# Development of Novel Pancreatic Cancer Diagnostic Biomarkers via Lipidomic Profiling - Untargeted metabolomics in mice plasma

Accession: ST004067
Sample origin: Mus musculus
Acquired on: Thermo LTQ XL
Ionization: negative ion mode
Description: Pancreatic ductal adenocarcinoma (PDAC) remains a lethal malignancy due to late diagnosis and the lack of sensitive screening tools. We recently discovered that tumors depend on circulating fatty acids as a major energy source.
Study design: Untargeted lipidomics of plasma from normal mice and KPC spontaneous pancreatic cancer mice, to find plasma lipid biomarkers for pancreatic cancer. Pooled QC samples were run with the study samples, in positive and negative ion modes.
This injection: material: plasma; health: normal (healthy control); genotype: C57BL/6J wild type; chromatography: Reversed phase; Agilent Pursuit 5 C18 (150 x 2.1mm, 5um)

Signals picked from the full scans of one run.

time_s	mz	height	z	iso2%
313	861.5	2.5e5	-	-
316	503.3	9.4e6	1	4
316	368.3	6.1e6	1	-
316	324.3	2.6e6	1	-
319	505.3	5.2e5	-	-
319	370.3	4.0e5	-	-
319	402.3	2.9e5	-	-
319	887.6	1.3e5	-	-
320	115.8	3.1e5	-	-
320	393.2	2.9e5	-	-
320	77.5	2.1e5	-	-
321	367.2	5.4e5	-	-
321	146.6	2.6e5	-	-
321	115.8	2.3e5	-	-
321	77.5	2.1e5	-	-
321	431.3	3.2e5	-	-
321	355.3	3.1e5	-	-
321	353.3	2.7e5	-	-
321	106.4	1.8e5	-	-
321	341.3	1.4e5	-	-
322	393.3	5.1e5	-	-
322	383.3	3.3e5	-	-
322	397.4	2.8e5	-	-
322	411.4	2.1e5	-	-
322	377.3	1.9e5	-	-
323	169.0	2.0e5	-	-
323	283.0	1.0e5	-	-
324	247.1	1.2e5	-	-
325	321.3	1.8e5	-	-
326	297.2	6.4e5	-	-
326	338.3	1.9e5	-	-
326	473.3	1.8e5	-	-
326	433.3	1.3e5	-	-
328	369.3	3.4e5	-	-
328	901.5	1.7e5	-	-
329	115.8	2.1e5	-	-
330	503.3	7.8e5	1	-
330	368.3	4.5e5	-	-
330	337.3	2.7e5	-	-
330	324.3	2.0e5	-	-
